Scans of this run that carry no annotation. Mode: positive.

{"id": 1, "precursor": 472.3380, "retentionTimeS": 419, "mz": [472.340, 454.349, 444.160, 428.174, 398.191, 378.170, 292.992, 291.141, 283.150, 265.111, 249.194, 249.106, 248.193, 248.178, 247.178, 217.127, 207.069, 97.069], "i": [11, 12, 16, 11, 12, 11, 13, 15, 14, 15, 16, 12, 28, 65, 100, 10, 14, 10]}

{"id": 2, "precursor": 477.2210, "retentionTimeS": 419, "mz": [442.313, 407.955, 400.129, 391.289, 389.258, 383.220, 349.191, 313.197, 264.202, 249.163, 235.136, 193.066, 190.075, 147.083, 147.054, 133.094, 129.071, 73.070], "i": [46, 59, 49, 59, 46, 58, 76, 46, 69, 66, 72, 57, 51, 100, 52, 62, 52, 45]}

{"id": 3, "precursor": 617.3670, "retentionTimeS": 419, "mz": [617.358, 581.216, 459.185, 440.229, 423.210, 421.261, 411.297, 395.889, 374.139, 328.711, 319.147, 317.262, 316.002, 308.146, 290.209, 237.163, 233.086, 215.042], "i": [100, 11, 10, 10, 11, 14, 16, 10, 11, 11, 12, 10, 18, 10, 14, 11, 13, 16]}

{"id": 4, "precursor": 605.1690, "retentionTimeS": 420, "mz": [507.082, 437.311, 414.134, 414.116, 413.123, 381.124, 356.086, 355.097, 355.080, 265.108, 247.093, 208.072, 208.064, 207.068, 189.053, 157.050, 149.033, 149.024], "i": [5, 5, 6, 7, 92, 21, 13, 12, 38, 100, 7, 6, 5, 83, 5, 6, 9, 20]}

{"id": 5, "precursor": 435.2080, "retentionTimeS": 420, "mz": [418.244, 405.234, 400.122, 395.188, 394.230, 393.203, 375.202, 354.154, 351.212, 333.181, 290.141, 264.167, 216.149, 207.067, 192.115, 191.042, 172.081, 135.031], "i": [80, 68, 75, 83, 100, 95, 67, 64, 95, 70, 91, 70, 82, 77, 82, 77, 68, 59]}

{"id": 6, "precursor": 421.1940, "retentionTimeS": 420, "mz": [385.218, 385.177, 381.170, 381.055, 376.195, 375.223, 363.309, 363.228, 361.195, 335.156, 333.196, 293.212, 247.095, 240.102, 207.072, 185.081, 149.025, 110.034], "i": [40, 24, 38, 25, 54, 24, 23, 29, 37, 53, 25, 24, 45, 33, 45, 30, 100, 26]}

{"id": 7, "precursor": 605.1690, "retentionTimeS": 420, "mz": [587.195, 587.158, 460.325, 414.127, 413.124, 381.209, 381.117, 356.088, 355.083, 297.048, 266.110, 265.107, 207.076, 207.065, 189.058, 157.049, 149.024, 129.066], "i": [11, 7, 4, 22, 100, 5, 6, 4, 31, 6, 5, 74, 15, 69, 12, 10, 18, 5]}

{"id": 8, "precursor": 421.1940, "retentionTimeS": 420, "mz": [403.218, 363.206, 363.155, 349.244, 349.222, 305.187, 273.188, 235.142, 219.105, 208.074, 207.059, 199.105, 189.057, 168.107, 149.029, 149.021, 123.120, 114.091], "i": [76, 42, 48, 50, 55, 41, 44, 47, 43, 45, 83, 46, 47, 88, 66, 100, 48, 44]}

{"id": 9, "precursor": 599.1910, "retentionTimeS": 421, "mz": [590.823, 563.304, 499.723, 482.352, 480.146, 479.151, 450.738, 435.122, 408.145, 385.157, 383.208, 331.797, 265.109, 229.047, 207.086, 207.063, 164.103, 149.032], "i": [8, 8, 9, 8, 9, 58, 12, 11, 7, 9, 8, 8, 100, 32, 11, 14, 8, 20]}

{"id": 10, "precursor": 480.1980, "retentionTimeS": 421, "mz": [463.240, 454.190, 436.262, 363.200, 265.115, 251.124, 207.072, 207.062, 203.163, 181.094, 180.109, 149.023, 124.060, 114.094, 112.109, 98.029, 98.021, 89.062], "i": [66, 21, 31, 38, 65, 25, 70, 100, 22, 27, 67, 45, 22, 27, 26, 35, 60, 20]}

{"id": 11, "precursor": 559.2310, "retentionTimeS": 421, "mz": [335.183, 277.142, 266.119, 265.109, 207.068], "i": [39, 12, 5, 100, 10]}

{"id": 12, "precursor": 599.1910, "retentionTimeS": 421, "mz": [571.323, 570.309, 479.159, 477.306, 465.748, 456.778, 439.224, 439.161, 376.261, 328.936, 321.182, 266.117, 265.107, 263.112, 262.127, 229.050, 207.069, 149.025], "i": [9, 12, 100, 9, 10, 10, 11, 8, 10, 9, 12, 10, 98, 12, 8, 15, 8, 11]}

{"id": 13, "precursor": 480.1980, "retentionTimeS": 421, "mz": [440.165, 393.271, 380.068, 364.131, 357.200, 314.099, 275.043, 265.106, 256.149, 248.098, 208.123, 207.067, 206.098, 198.114, 149.023, 149.015, 107.094, 99.051], "i": [24, 22, 22, 20, 25, 24, 23, 100, 18, 22, 22, 99, 22, 44, 32, 26, 17, 37]}

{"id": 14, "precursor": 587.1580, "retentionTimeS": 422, "mz": [541.169, 414.147, 414.129, 414.114, 413.127, 363.123, 356.081, 355.082, 277.074, 247.111, 247.094, 208.067, 207.076, 207.063, 189.062, 157.050, 156.172, 149.022], "i": [6, 11, 15, 9, 100, 10, 9, 60, 7, 19, 8, 6, 28, 46, 6, 15, 12, 33]}

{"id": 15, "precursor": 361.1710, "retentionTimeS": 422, "mz": [344.196, 303.171, 303.158, 300.287, 279.137, 275.159, 263.163, 261.189, 259.170, 239.099, 221.120, 206.089, 205.082, 190.095, 189.125, 189.092, 161.097, 135.083], "i": [41, 27, 100, 21, 28, 26, 33, 19, 26, 38, 70, 35, 48, 50, 22, 22, 25, 81]}

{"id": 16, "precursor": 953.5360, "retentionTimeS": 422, "mz": [953.529, 945.895, 936.416, 936.265, 914.007, 913.497, 905.102, 889.624, 833.198, 791.396, 759.941, 755.176, 681.271, 513.296, 481.150, 467.184, 294.044, 167.092], "i": [100, 1, 2, 1, 1, 1, 1, 1, 1, 1, 2, 1, 1, 1, 1, 1, 1, 2]}

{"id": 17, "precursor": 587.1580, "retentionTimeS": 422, "mz": [570.366, 414.125, 413.124, 364.128, 363.107, 356.084, 355.081, 324.209, 277.081, 265.115, 215.098, 207.070, 207.061, 189.056, 157.053, 156.179, 149.020, 133.028], "i": [6, 18, 100, 10, 8, 11, 30, 6, 9, 9, 7, 39, 28, 31, 6, 11, 25, 8]}

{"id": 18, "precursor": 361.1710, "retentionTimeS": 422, "mz": [361.170, 344.196, 344.183, 343.186, 321.158, 303.158, 303.131, 279.206, 262.170, 262.152, 261.191, 251.240, 206.097, 205.088, 189.089, 153.061, 135.076, 107.090], "i": [54, 15, 19, 24, 17, 100, 15, 16, 22, 21, 16, 16, 14, 36, 18, 21, 34, 15]}

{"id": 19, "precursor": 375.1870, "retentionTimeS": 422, "mz": [358.178, 317.162, 311.154, 303.213, 289.147, 272.109, 262.146, 237.128, 237.113, 234.154, 189.059, 176.083, 173.136, 144.044, 133.112, 131.089, 112.114, 86.107], "i": [38, 46, 45, 50, 53, 62, 53, 54, 70, 60, 65, 49, 40, 74, 63, 60, 46, 100]}

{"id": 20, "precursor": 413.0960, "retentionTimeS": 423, "mz": [373.195, 372.208, 367.203, 356.089, 355.084, 298.054, 297.056, 297.040, 249.121, 247.096, 207.067, 190.058, 189.067, 189.057, 189.048, 149.031, 149.024, 127.075], "i": [13, 10, 8, 10, 33, 6, 15, 100, 7, 7, 13, 9, 10, 20, 9, 10, 45, 8]}

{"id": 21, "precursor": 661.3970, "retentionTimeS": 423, "mz": [652.996, 645.288, 618.296, 582.339, 559.357, 524.782, 512.668, 495.338, 453.208, 437.026, 424.353, 422.745, 420.226, 357.201, 193.058, 175.155, 163.082, 103.081], "i": [74, 59, 33, 34, 40, 100, 33, 71, 68, 33, 33, 44, 37, 47, 43, 74, 40, 46]}

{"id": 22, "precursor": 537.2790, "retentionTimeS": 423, "mz": [520.261, 519.337, 501.260, 497.134, 496.348, 483.742, 478.288, 476.324, 445.176, 395.072, 375.228, 315.090, 305.116, 281.156, 229.057, 227.121, 207.071, 203.144], "i": [100, 51, 51, 57, 50, 53, 54, 54, 62, 57, 53, 48, 68, 89, 55, 63, 94, 55]}

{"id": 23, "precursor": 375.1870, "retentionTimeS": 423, "mz": [335.222, 335.185, 317.204, 317.169, 313.211, 311.169, 298.128, 273.187, 237.115, 232.093, 223.144, 207.100, 205.156, 181.099, 178.087, 135.078, 112.118, 91.017], "i": [56, 67, 41, 98, 40, 38, 100, 41, 71, 38, 49, 49, 49, 49, 48, 49, 53, 58]}

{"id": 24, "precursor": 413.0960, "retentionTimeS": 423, "mz": [396.265, 356.082, 355.215, 355.098, 331.187, 298.044, 298.034, 297.051, 297.037, 287.090, 260.130, 227.174, 207.070, 189.052, 174.082, 149.028, 133.028, 120.091], "i": [14, 10, 11, 13, 13, 14, 13, 45, 66, 9, 10, 11, 39, 25, 12, 100, 10, 9]}

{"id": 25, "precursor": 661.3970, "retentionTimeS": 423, "mz": [651.795, 616.681, 591.328, 507.777, 506.213, 483.233, 472.653, 440.197, 434.040, 426.230, 351.297, 332.161, 325.166, 308.134, 219.140, 207.062, 161.111, 89.059], "i": [43, 80, 43, 54, 63, 46, 50, 49, 89, 46, 56, 94, 47, 100, 69, 67, 57, 66]}

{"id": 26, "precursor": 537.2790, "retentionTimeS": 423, "mz": [537.283, 519.199, 502.500, 437.192, 416.128, 375.223, 367.189, 366.181, 305.102, 265.106, 240.869, 227.122, 227.048, 191.075, 185.170, 160.121, 147.081, 112.093], "i": [100, 21, 21, 28, 29, 22, 31, 37, 42, 77, 23, 25, 41, 29, 35, 27, 23, 33]}

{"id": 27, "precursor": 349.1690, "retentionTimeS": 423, "mz": [349.165, 331.201, 331.187, 318.687, 304.273, 291.158, 287.205, 274.954, 274.144, 267.123, 266.183, 261.181, 231.147, 220.974, 208.099, 185.012, 147.078, 137.068], "i": [17, 15, 37, 13, 14, 29, 42, 18, 13, 30, 16, 100, 23, 13, 18, 15, 15, 13]}

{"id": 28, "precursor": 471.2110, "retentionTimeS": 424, "mz": [389.270, 389.192, 372.246, 343.653, 297.048, 291.217, 265.116, 265.102, 259.075, 247.176, 207.069, 195.144, 189.059, 161.145, 152.067, 149.033, 149.023, 149.013], "i": [30, 38, 47, 29, 28, 24, 57, 57, 21, 19, 100, 22, 25, 19, 22, 19, 51, 29]}

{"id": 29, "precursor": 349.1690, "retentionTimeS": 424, "mz": [349.165, 332.252, 331.205, 331.185, 303.190, 291.161, 291.148, 287.195, 273.152, 264.206, 261.186, 261.142, 257.278, 195.140, 191.117, 160.996, 121.098, 107.087], "i": [27, 16, 26, 67, 38, 23, 18, 57, 24, 16, 100, 18, 18, 23, 33, 28, 17, 25]}

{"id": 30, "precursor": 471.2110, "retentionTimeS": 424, "mz": [410.155, 397.214, 355.080, 342.185, 291.190, 268.217, 265.111, 265.104, 247.097, 231.080, 208.072, 207.065, 189.049, 149.032, 149.023, 143.056, 123.053, 97.066], "i": [11, 9, 16, 11, 9, 10, 60, 30, 9, 10, 11, 100, 15, 9, 34, 9, 9, 12]}

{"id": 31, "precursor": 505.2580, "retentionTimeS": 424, "mz": [473.132, 447.340, 362.151, 295.091, 265.117, 265.106, 240.251, 240.227, 236.169, 229.047, 207.076, 207.059, 206.054, 177.120, 123.083, 121.068, 113.064, 102.069], "i": [38, 35, 52, 29, 68, 90, 30, 29, 35, 45, 28, 28, 35, 41, 28, 100, 68, 39]}

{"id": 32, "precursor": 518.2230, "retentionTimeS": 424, "mz": [518.217, 501.278, 500.334, 500.284, 487.377, 477.195, 475.268, 461.143, 415.171, 407.114, 378.172, 373.038, 323.157, 318.069, 237.076, 233.200, 208.175, 207.073], "i": [73, 31, 33, 33, 36, 31, 29, 32, 36, 43, 35, 46, 100, 42, 47, 33, 38, 37]}

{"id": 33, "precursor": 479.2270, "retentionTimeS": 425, "mz": [479.227, 451.261, 390.281, 379.268, 352.179, 303.201, 272.782, 265.105, 253.146, 207.072, 207.061, 204.987, 198.121, 190.128, 180.112, 180.099, 136.074, 113.069], "i": [65, 14, 13, 21, 15, 21, 22, 100, 19, 56, 23, 17, 23, 13, 20, 13, 16, 35]}

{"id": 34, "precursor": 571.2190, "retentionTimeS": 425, "mz": [497.369, 490.748, 486.212, 467.184, 450.757, 431.204, 399.175, 381.149, 353.195, 313.124, 305.118, 299.154, 293.177, 250.100, 213.085, 211.003, 171.105, 109.106], "i": [35, 26, 30, 51, 26, 35, 28, 100, 42, 35, 27, 27, 34, 26, 30, 26, 32, 31]}

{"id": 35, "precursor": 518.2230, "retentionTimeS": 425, "mz": [504.185, 501.280, 461.141, 459.334, 416.308, 406.213, 393.162, 387.199, 382.232, 349.167, 308.202, 301.190, 283.096, 265.109, 261.027, 247.055, 207.075, 207.066], "i": [47, 54, 49, 46, 59, 70, 44, 41, 42, 100, 46, 46, 69, 87, 51, 40, 86, 42]}

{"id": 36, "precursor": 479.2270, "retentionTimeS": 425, "mz": [462.343, 461.263, 451.225, 435.226, 401.241, 392.795, 379.107, 335.222, 312.680, 265.111, 265.096, 208.081, 207.067, 207.060, 205.134, 189.064, 177.174, 149.027], "i": [18, 22, 23, 29, 22, 28, 18, 18, 18, 100, 20, 30, 39, 17, 50, 18, 24, 45]}

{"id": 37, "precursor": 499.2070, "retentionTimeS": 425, "mz": [482.214, 481.237, 352.218, 351.217, 334.214, 334.201, 333.211, 333.196, 316.204, 315.202, 315.186, 265.181, 235.122, 216.176, 207.062, 189.021, 189.011, 133.084], "i": [8, 15, 12, 100, 9, 11, 37, 25, 5, 6, 14, 6, 5, 7, 4, 19, 24, 7]}

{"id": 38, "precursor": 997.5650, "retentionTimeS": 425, "mz": [997.559, 992.893, 978.231, 975.386, 964.596, 961.732, 948.669, 938.162, 893.492, 889.420, 762.707, 758.245, 755.873, 675.750, 628.169, 533.118, 499.230, 394.119], "i": [100, 4, 2, 2, 2, 2, 3, 3, 2, 3, 3, 2, 3, 2, 3, 2, 2, 2]}

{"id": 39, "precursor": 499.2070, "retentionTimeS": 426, "mz": [481.243, 441.232, 427.820, 418.264, 361.307, 352.222, 351.217, 334.207, 333.204, 316.205, 316.185, 315.189, 235.134, 190.022, 189.019, 189.006, 161.139, 139.083], "i": [8, 6, 6, 7, 8, 33, 90, 14, 100, 8, 9, 11, 6, 7, 50, 8, 6, 7]}

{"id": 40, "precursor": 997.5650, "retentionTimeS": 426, "mz": [940.719, 925.323, 891.268, 829.293, 818.349, 741.745, 737.308, 736.363, 711.289, 673.217, 658.297, 626.352, 599.203, 567.334, 531.310, 497.157, 462.144, 343.184], "i": [70, 43, 64, 43, 51, 59, 45, 40, 47, 59, 49, 47, 62, 51, 45, 100, 45, 45]}

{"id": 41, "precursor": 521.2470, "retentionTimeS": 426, "mz": [504.305, 504.266, 503.351, 502.420, 493.288, 480.197, 461.255, 414.177, 373.195, 364.028, 306.168, 251.138, 211.008, 188.089, 160.121, 152.112, 137.103, 107.088], "i": [66, 34, 40, 46, 42, 40, 32, 30, 100, 29, 41, 46, 35, 50, 50, 30, 30, 31]}

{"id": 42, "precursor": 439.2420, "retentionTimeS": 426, "mz": [422.205, 421.208, 421.187, 404.181, 399.183, 395.200, 379.250, 377.247, 317.101, 293.223, 292.280, 276.993, 189.054, 149.022, 135.082, 130.053, 123.052, 105.031], "i": [100, 37, 82, 27, 37, 30, 30, 40, 42, 41, 28, 33, 33, 31, 56, 27, 37, 33]}

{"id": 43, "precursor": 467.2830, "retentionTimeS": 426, "mz": [451.281, 450.295, 450.275, 449.304, 388.292, 352.163, 339.257, 321.264, 321.244, 320.261, 169.058, 152.035, 152.028, 151.049, 135.080, 130.067, 129.062, 127.080], "i": [54, 50, 67, 16, 15, 21, 14, 19, 21, 100, 17, 14, 16, 22, 26, 15, 15, 14]}

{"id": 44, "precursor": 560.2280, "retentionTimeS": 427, "mz": [503.212, 479.248, 429.675, 415.240, 381.167, 359.200, 340.120, 337.204, 336.191, 336.175, 331.130, 321.180, 289.824, 265.117, 265.105, 207.075, 207.063, 149.022], "i": [19, 15, 28, 14, 15, 15, 21, 16, 25, 24, 15, 24, 15, 29, 100, 33, 15, 14]}

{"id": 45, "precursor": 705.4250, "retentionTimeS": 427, "mz": [698.305, 697.359, 693.196, 631.990, 585.802, 545.257, 534.198, 507.260, 492.180, 474.549, 474.149, 466.223, 429.376, 365.246, 359.140, 359.073, 312.129, 100.118], "i": [100, 34, 34, 36, 42, 77, 47, 36, 40, 41, 53, 34, 43, 37, 37, 46, 40, 43]}

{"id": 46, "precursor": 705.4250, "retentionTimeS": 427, "mz": [676.100, 669.332, 641.516, 630.454, 627.094, 616.653, 609.266, 606.217, 596.209, 587.314, 555.333, 522.167, 461.281, 410.292, 406.229, 293.200, 232.147, 143.106], "i": [57, 42, 68, 100, 43, 43, 43, 74, 51, 42, 54, 46, 80, 45, 74, 80, 49, 54]}

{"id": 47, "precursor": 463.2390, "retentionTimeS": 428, "mz": [463.239, 446.239, 382.154, 381.143, 372.310, 363.125, 352.244, 324.196, 321.167, 316.046, 280.089, 242.116, 235.125, 227.160, 211.109, 160.087, 160.071, 131.051], "i": [100, 28, 45, 33, 19, 39, 39, 22, 25, 20, 21, 23, 33, 17, 22, 36, 29, 17]}

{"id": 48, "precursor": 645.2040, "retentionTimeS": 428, "mz": [645.213, 628.446, 547.349, 484.676, 413.118, 355.076, 336.233, 277.066, 267.128, 265.118, 248.095, 247.097, 228.167, 208.066, 207.067, 189.057, 149.022, 147.108], "i": [20, 6, 6, 9, 8, 8, 6, 6, 9, 22, 6, 20, 11, 13, 100, 11, 25, 6]}

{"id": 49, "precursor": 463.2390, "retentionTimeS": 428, "mz": [435.259, 434.754, 421.289, 406.196, 403.160, 381.136, 369.113, 363.131, 352.089, 345.208, 307.118, 295.108, 283.114, 277.098, 275.087, 225.168, 207.063, 149.023], "i": [40, 51, 32, 36, 43, 66, 34, 100, 32, 36, 39, 30, 40, 40, 30, 29, 42, 41]}

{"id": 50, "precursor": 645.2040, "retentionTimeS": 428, "mz": [627.383, 511.265, 414.126, 413.141, 413.114, 393.940, 341.113, 335.118, 278.086, 277.069, 269.978, 265.109, 265.088, 248.103, 247.097, 208.069, 207.066, 149.022], "i": [15, 7, 8, 7, 13, 7, 10, 15, 7, 8, 7, 17, 6, 7, 19, 8, 100, 22]}

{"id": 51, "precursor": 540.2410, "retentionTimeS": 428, "mz": [522.355, 499.250, 464.766, 441.803, 391.350, 371.203, 294.185, 288.232, 288.129, 283.177, 265.107, 211.074, 207.065, 202.133, 193.048, 185.100, 145.058, 131.067], "i": [37, 43, 44, 45, 43, 72, 35, 42, 35, 46, 100, 45, 61, 38, 44, 55, 71, 37]}

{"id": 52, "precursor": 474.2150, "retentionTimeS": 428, "mz": [457.255, 441.267, 438.225, 415.233, 415.198, 411.174, 398.206, 361.117, 311.151, 293.077, 266.116, 265.110, 263.101, 248.057, 247.069, 247.056, 229.145, 184.081], "i": [12, 11, 13, 11, 12, 13, 25, 18, 11, 12, 13, 26, 15, 11, 38, 100, 40, 13]}

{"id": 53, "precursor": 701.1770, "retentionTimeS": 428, "mz": [666.275, 625.123, 605.232, 595.770, 594.874, 537.781, 514.627, 473.309, 473.259, 455.252, 420.076, 404.157, 340.256, 339.166, 309.140, 239.165, 215.041, 186.994], "i": [63, 76, 80, 100, 76, 54, 73, 93, 61, 56, 54, 51, 58, 47, 51, 85, 63, 64]}

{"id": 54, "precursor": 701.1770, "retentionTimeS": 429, "mz": [701.179, 682.261, 672.767, 641.265, 620.816, 586.286, 568.331, 567.335, 537.210, 532.773, 530.649, 517.926, 431.092, 402.139, 305.242, 287.187, 265.109, 263.156], "i": [100, 7, 4, 4, 8, 6, 4, 5, 3, 3, 3, 8, 10, 3, 3, 5, 6, 6]}

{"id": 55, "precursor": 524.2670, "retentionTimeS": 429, "mz": [507.260, 507.183, 484.231, 397.232, 354.173, 336.097, 292.132, 276.063, 253.143, 235.105, 207.067, 207.058, 205.114, 202.101, 181.053, 123.088, 99.044, 89.060], "i": [84, 74, 58, 99, 55, 56, 100, 49, 48, 55, 86, 56, 52, 74, 60, 84, 84, 74]}

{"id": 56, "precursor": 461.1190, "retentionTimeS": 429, "mz": [444.308, 421.136, 400.289, 380.136, 379.129, 379.114, 373.241, 365.148, 363.150, 363.003, 357.203, 347.175, 305.100, 281.143, 247.100, 233.082, 224.144, 81.072], "i": [37, 39, 41, 39, 94, 46, 42, 61, 45, 43, 40, 38, 44, 62, 100, 38, 37, 48]}

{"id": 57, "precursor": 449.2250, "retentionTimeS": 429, "mz": [433.275, 431.207, 409.211, 408.191, 396.656, 393.123, 335.182, 333.194, 322.162, 243.068, 229.057, 229.047, 225.761, 208.073, 207.065, 202.173, 171.010, 149.024], "i": [93, 52, 36, 38, 43, 38, 38, 62, 40, 35, 73, 97, 41, 36, 50, 40, 36, 100]}

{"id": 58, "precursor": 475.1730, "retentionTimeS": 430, "mz": [457.265, 439.340, 435.237, 431.247, 428.313, 387.242, 375.150, 350.101, 344.201, 306.135, 248.059, 247.076, 247.058, 237.137, 229.148, 202.095, 171.104, 129.065], "i": [13, 23, 10, 25, 11, 14, 10, 11, 11, 15, 10, 26, 100, 12, 23, 11, 11, 11]}

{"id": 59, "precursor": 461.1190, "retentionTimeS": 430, "mz": [443.241, 425.146, 403.196, 397.231, 379.126, 371.294, 370.150, 305.102, 291.152, 265.110, 247.105, 247.091, 239.145, 229.049, 207.066, 189.054, 149.022, 135.086], "i": [17, 20, 26, 22, 100, 17, 23, 40, 41, 25, 40, 45, 23, 25, 34, 27, 21, 25]}

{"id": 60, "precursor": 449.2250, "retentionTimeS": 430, "mz": [431.280, 431.243, 409.162, 407.247, 391.226, 370.266, 333.213, 330.728, 301.104, 281.115, 229.058, 229.048, 208.072, 207.068, 196.115, 171.014, 149.025, 139.111], "i": [27, 32, 37, 25, 61, 24, 96, 40, 23, 66, 41, 100, 23, 68, 41, 24, 23, 23]}

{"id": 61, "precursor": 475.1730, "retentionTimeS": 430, "mz": [458.182, 435.152, 377.182, 353.692, 347.141, 299.166, 295.134, 279.120, 251.123, 248.061, 247.058, 234.127, 208.074, 207.064, 177.133, 171.101, 170.103, 99.042], "i": [28, 73, 29, 44, 28, 52, 28, 31, 43, 80, 100, 31, 32, 45, 27, 31, 26, 28]}

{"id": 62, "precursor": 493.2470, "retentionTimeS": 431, "mz": [435.280, 389.244, 368.960, 334.142, 322.166, 310.279, 303.192, 295.166, 279.122, 254.162, 230.119, 207.070, 193.051, 176.114, 160.081, 140.080, 125.104, 119.017], "i": [34, 45, 83, 30, 37, 51, 31, 54, 34, 31, 50, 100, 29, 46, 54, 31, 33, 30]}

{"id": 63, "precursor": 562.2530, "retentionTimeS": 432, "mz": [562.248, 526.247, 515.096, 505.326, 500.262, 469.264, 440.177, 381.085, 341.094, 318.092, 266.124, 266.104, 265.104, 251.098, 207.059, 149.031, 141.058, 89.021], "i": [100, 15, 15, 15, 14, 34, 14, 15, 15, 24, 28, 15, 17, 14, 18, 18, 23, 15]}

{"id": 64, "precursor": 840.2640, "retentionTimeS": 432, "mz": [840.267, 800.205, 776.417, 727.270, 723.260, 714.189, 680.192, 635.660, 631.205, 543.219, 460.143, 458.249, 410.194, 392.087, 367.130, 359.089, 246.157, 160.082], "i": [100, 1, 2, 1, 2, 1, 1, 1, 1, 1, 1, 1, 1, 1, 1, 1, 1, 1]}

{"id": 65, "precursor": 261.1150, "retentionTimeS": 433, "mz": [247.149, 246.135, 232.102, 221.179, 219.082, 216.084, 190.155, 190.078, 157.110, 148.113, 146.110, 145.109, 145.101, 131.084, 127.059, 110.112, 91.055, 91.050], "i": [46, 72, 55, 49, 76, 43, 55, 51, 100, 67, 52, 84, 90, 62, 42, 76, 46, 63]}

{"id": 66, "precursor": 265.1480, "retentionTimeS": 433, "mz": [223.113, 222.128, 208.117, 207.069, 187.152, 181.107, 150.033, 149.023, 131.083, 123.045, 121.037, 121.029, 109.063, 107.085, 95.084, 83.087, 81.069, 79.058], "i": [14, 8, 7, 14, 9, 7, 6, 100, 6, 6, 8, 35, 7, 9, 6, 9, 12, 8]}

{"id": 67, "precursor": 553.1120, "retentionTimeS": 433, "mz": [512.162, 509.247, 435.101, 413.117, 396.063, 395.088, 395.066, 391.156, 363.113, 294.133, 247.096, 229.056, 229.044, 207.065, 171.016, 161.094, 149.031, 149.024], "i": [26, 23, 72, 18, 18, 21, 20, 21, 24, 24, 18, 63, 100, 57, 24, 18, 28, 25]}

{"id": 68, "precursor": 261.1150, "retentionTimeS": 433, "mz": [247.143, 247.132, 246.129, 220.201, 207.117, 198.138, 187.150, 155.089, 149.099, 147.112, 147.103, 131.085, 128.054, 119.084, 115.057, 103.973, 91.063, 91.057], "i": [53, 69, 100, 43, 63, 44, 88, 65, 53, 60, 43, 72, 48, 38, 47, 48, 63, 41]}

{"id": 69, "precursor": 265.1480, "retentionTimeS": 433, "mz": [251.167, 208.112, 189.061, 149.055, 149.024, 147.111, 137.102, 133.101, 131.087, 129.069, 121.028, 119.086, 117.065, 113.103, 93.071, 91.056, 69.074, 65.039], "i": [11, 15, 10, 13, 100, 10, 14, 10, 10, 10, 57, 13, 13, 12, 17, 12, 10, 11]}

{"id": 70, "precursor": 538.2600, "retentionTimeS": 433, "mz": [521.351, 509.281, 497.254, 445.104, 433.266, 415.808, 403.113, 392.240, 368.281, 315.193, 300.225, 283.186, 266.224, 247.176, 234.157, 207.071, 161.107, 112.082], "i": [62, 54, 82, 78, 49, 77, 75, 49, 49, 52, 74, 62, 72, 68, 49, 100, 92, 51]}

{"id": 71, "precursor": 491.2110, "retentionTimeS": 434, "mz": [473.240, 400.271, 351.111, 350.104, 349.109, 343.240, 333.169, 333.158, 277.114, 265.110, 265.092, 257.163, 249.125, 248.098, 207.063, 181.059, 149.031, 137.022], "i": [25, 16, 19, 16, 20, 18, 27, 49, 16, 100, 18, 15, 49, 18, 18, 42, 31, 19]}

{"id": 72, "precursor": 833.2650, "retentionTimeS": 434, "mz": [833.271, 816.415, 815.433, 808.228, 797.252, 773.302, 710.195, 678.689, 610.791, 473.243, 444.200, 435.259, 385.122, 347.175, 265.172, 261.129, 198.154, 175.102], "i": [100, 5, 3, 3, 3, 2, 3, 2, 5, 3, 3, 3, 4, 3, 3, 2, 2, 4]}

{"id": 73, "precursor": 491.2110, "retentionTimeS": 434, "mz": [436.160, 435.182, 435.162, 430.313, 405.417, 403.253, 337.146, 335.176, 333.191, 333.173, 309.211, 265.115, 265.103, 245.147, 181.061, 161.067, 141.077, 129.022], "i": [48, 58, 100, 34, 28, 47, 34, 27, 49, 60, 38, 62, 50, 46, 46, 32, 43, 43]}

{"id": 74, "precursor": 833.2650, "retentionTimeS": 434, "mz": [826.472, 826.002, 817.473, 803.936, 755.311, 731.946, 700.247, 686.748, 605.337, 601.201, 601.187, 567.121, 563.183, 535.302, 515.332, 505.330, 469.225, 281.117], "i": [29, 31, 70, 30, 29, 29, 30, 35, 38, 45, 100, 33, 46, 47, 67, 63, 39, 37]}

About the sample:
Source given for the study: cover crops
Study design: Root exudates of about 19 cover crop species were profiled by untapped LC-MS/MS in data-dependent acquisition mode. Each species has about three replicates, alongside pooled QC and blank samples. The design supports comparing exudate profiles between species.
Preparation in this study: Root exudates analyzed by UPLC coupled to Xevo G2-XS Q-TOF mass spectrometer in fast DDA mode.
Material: root exudate
Title: CoverCrop RootExudates LCMS/MS DDA
Tags: cover crops
